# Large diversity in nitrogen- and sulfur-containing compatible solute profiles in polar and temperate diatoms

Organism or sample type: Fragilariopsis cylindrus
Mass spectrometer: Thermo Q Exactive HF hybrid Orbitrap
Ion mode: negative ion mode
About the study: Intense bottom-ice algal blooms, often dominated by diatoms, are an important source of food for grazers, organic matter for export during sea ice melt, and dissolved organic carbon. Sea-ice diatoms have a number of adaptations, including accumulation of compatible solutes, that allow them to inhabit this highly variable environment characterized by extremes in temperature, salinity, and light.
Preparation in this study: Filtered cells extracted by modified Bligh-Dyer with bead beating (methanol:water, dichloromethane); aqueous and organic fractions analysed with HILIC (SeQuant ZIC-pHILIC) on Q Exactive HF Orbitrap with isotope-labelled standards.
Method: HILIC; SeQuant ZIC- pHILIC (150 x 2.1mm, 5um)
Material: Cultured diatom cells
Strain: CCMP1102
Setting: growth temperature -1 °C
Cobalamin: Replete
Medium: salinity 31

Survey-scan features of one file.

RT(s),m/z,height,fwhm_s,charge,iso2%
619,187.062,1.5e5,5,-,-
619,185.082,1.5e5,5,-,-
619,87.019,1.1e5,8,-,-
619,283.637,1.0e5,20,-,-
619,87.044,1.0e5,12,-,-
620,121.051,7.2e5,4,-,-
620,115.003,4.7e5,5,-,-
620,122.035,4.4e5,4,-,-
620,148.051,4.2e5,8,-,-
620,171.067,4.1e5,7,-,-
620,108.019,2.8e5,7,-,-
620,107.024,2.5e5,21,-,-
620,99.019,1.7e5,5,-,-
620,146.035,1.3e5,9,-,-
620,103.003,8.9e4,12,-,-
621,161.056,1.3e5,10,-,-
621,183.014,1.3e5,12,-,-
623,60.974,1.7e5,24,-,-
623,61.011,1.6e5,4,-,-
623,157.061,1.5e5,11,-,-
624,372.152,1.4e5,6,-,-
624,141.000,9.7e4,7,-,-
625,163.062,3.7e5,4,-,-
625,138.066,1.3e5,10,-,-
625,91.021,1.0e5,18,-,-
625,100.039,1.0e5,5,-,-
626,254.698,1.7e5,11,-,-
626,206.163,1.1e5,5,-,-
627,404.559,1.6e5,7,-,-
628,60.869,5.6e5,15,-,-
628,203.093,9.1e4,9,-,-
629,61.998,2.1e5,14,-,-
629,100.984,1.8e5,86,-,-
630,114.935,2.3e5,27,-,-
630,140.965,1.2e5,6,-,-
631,76.990,1.1e5,12,-,-
632,111.055,1.7e5,5,-,-
632,72.992,1.3e5,12,-,-
632,172.062,1.2e5,5,-,-
632,190.073,9.2e4,5,-,-
633,145.051,5.6e5,7,-,-
633,92.024,3.4e5,8,-,-
633,136.051,3.3e5,4,-,-
633,227.443,1.8e5,23,-,-
633,173.083,1.4e5,9,-,-
633,87.019,9.1e4,6,-,-
634,116.927,5.2e5,36,-,-
634,96.008,1.4e5,23,-,-
635,87.044,9.7e4,8,-,-
636,61.005,3.3e5,10,-,-
636,61.003,3.0e5,10,-,-
636,227.439,2.3e5,5,-,-
637,210.931,1.7e5,18,-,-
637,88.003,1.1e5,13,-,-
638,61.017,4.9e5,12,-,-
638,194.905,4.2e5,27,-,-
638,208.934,3.9e5,24,-,-
638,207.051,1.5e5,13,-,-
638,194.939,1.0e5,8,-,-
639,427.123,4.6e5,9,-,-
639,60.957,3.2e5,30,-,-
639,310.902,2.9e5,18,-,-
639,274.141,2.1e5,7,-,-
640,292.892,3.7e5,9,-,-
640,288.120,3.5e5,12,-,-
640,155.946,3.2e5,20,-,-
640,60.947,3.1e5,21,-,-
640,259.013,9.8e4,11,-,-
640,120.056,7.3e5,6,-,-
640,105.045,6.8e5,7,-,-
640,121.051,6.2e5,7,-,-
640,118.040,5.9e5,11,-,-
640,148.051,5.3e5,7,-,-
640,171.067,4.9e5,7,-,-
640,134.035,4.2e5,14,-,-
640,227.442,1.9e5,21,-,-
640,164.035,1.4e5,51,-,-
640,218.133,1.4e5,11,-,-
642,68.013,5.2e5,4,-,-
642,92.024,5.0e5,4,-,-
642,82.029,4.8e5,6,-,-
642,136.051,3.9e5,6,-,-
642,163.062,3.5e5,6,-,-
642,96.984,3.0e5,19,-,-
642,111.055,2.9e5,5,-,-
642,77.968,2.8e5,19,-,-
642,333.070,2.4e5,8,-,-
642,124.051,2.3e5,15,-,-
642,138.066,2.2e5,7,-,-
642,74.024,1.9e5,16,-,-
642,286.912,1.4e5,14,-,-
642,233.924,1.3e5,19,-,-
642,525.254,5.9e5,10,1,-
642,174.954,4.7e5,21,-,-
642,60.869,4.1e5,7,-,-
642,78.966,2.6e5,16,-,-
642,156.943,2.2e5,15,-,-
642,235.954,2.2e5,27,-,-
642,113.023,1.9e5,31,-,-
642,134.960,1.8e5,19,-,-
643,130.040,5.1e5,8,-,-
643,133.051,3.8e5,13,-,-
643,514.066,2.7e5,14,-,-
643,144.056,2.2e5,16,-,-
643,214.119,2.1e5,15,-,-
643,346.106,1.7e5,16,-,-
643,93.045,1.5e5,17,-,-
643,313.931,1.4e5,14,-,-
643,76.990,1.0e5,8,-,-
644,284.105,3.1e5,15,-,-
644,547.236,2.0e5,12,-,-
645,302.103,1.8e5,16,-,-
645,101.060,1.2e5,27,-,-
645,136.936,1.0e5,6,-,-
647,131.035,5.9e5,12,-,-
647,442.187,2.8e5,18,-,-
647,156.062,1.7e5,15,-,-
647,61.009,1.5e5,17,-,-
647,157.012,1.1e5,6,-,-
647,91.021,1.1e5,7,-,-
648,181.014,2.7e5,8,-,-
648,198.078,2.1e5,6,-,-
648,124.990,1.8e5,17,-,-
648,112.039,1.4e5,14,-,-
650,80.964,7.3e5,36,-,-
650,304.145,3.0e5,14,-,-
650,96.976,6.9e5,17,-,-
650,171.011,2.8e5,28,-,-
650,406.210,1.7e5,11,-,-
650,194.940,1.4e5,6,-,-
650,137.035,1.1e5,16,-,-
651,60.869,4.6e5,12,-,-
651,143.107,1.2e5,23,-,-
652,122.035,3.0e5,10,-,-
652,213.074,1.9e5,14,-,-
652,339.904,1.6e5,19,-,-
652,125.035,9.8e4,4,-,-
653,171.138,1.0e5,12,-,-
655,78.918,1.3e5,14,-,-
656,113.035,4.7e5,16,-,-
656,305.012,3.5e5,10,-,-
656,161.045,3.5e5,41,-,-
656,114.019,3.1e5,13,-,-
656,242.052,1.4e5,16,-,-
657,244.167,7.1e5,14,1,-
657,215.032,3.0e5,18,-,-
658,93.033,2.5e5,25,-,-
658,89.023,2.4e5,15,-,-
658,60.974,1.4e5,14,-,-
659,91.058,3.7e5,13,-,-
659,91.021,1.2e5,13,-,-
660,61.998,1.7e5,12,-,-
660,130.050,1.4e5,5,-,-
660,260.125,2.7e5,14,-,-
660,410.215,2.7e5,10,-,-
660,227.438,2.1e5,5,-,-
661,92.024,4.4e5,14,-,-
661,111.055,2.9e5,5,-,-
661,325.125,2.7e5,10,-,-
661,60.947,2.7e5,6,-,-
661,177.078,2.0e5,4,-,-
661,398.202,1.7e5,13,-,-
661,186.161,1.4e5,13,-,-
661,156.113,1.3e5,11,-,-
661,283.629,8.7e4,7,-,-
662,317.162,2.6e5,13,-,-
662,115.039,1.7e5,17,-,-
662,461.310,1.5e5,6,-,-
663,404.117,5.5e5,11,-,-
663,319.027,4.5e5,16,-,-
663,141.000,1.8e5,8,-,-
663,173.045,1.4e5,44,-,-
663,283.637,9.9e4,22,-,-
663,110.043,8.8e4,9,-,-
664,241.012,4.7e5,11,-,-
664,231.148,1.5e5,12,-,-
665,60.958,1.9e5,8,-,-
666,313.113,2.0e5,14,-,-
666,157.012,9.5e4,8,-,-
667,61.115,4.2e5,5,-,-
667,272.173,2.4e5,14,-,-
667,111.008,1.8e5,22,-,-
667,252.133,1.7e5,15,-,-
667,78.966,1.7e5,19,-,-
668,82.029,5.9e5,7,-,-
668,163.062,4.6e5,10,-,-
668,82.040,4.6e5,11,-,-
668,61.027,2.8e5,38,-,-
668,125.035,2.0e5,8,-,-
668,72.992,1.5e5,13,-,-
668,144.066,1.3e5,16,-,-
668,87.008,6.0e5,31,-,-
668,167.043,4.3e5,14,-,-
668,215.067,3.5e5,10,-,-
668,227.437,1.7e5,12,-,-
668,292.016,1.5e5,7,-,-
669,168.015,1.1e5,16,-,-
670,130.040,5.6e5,8,-,-
670,65.013,5.4e5,7,-,-
670,134.035,5.1e5,9,-,-
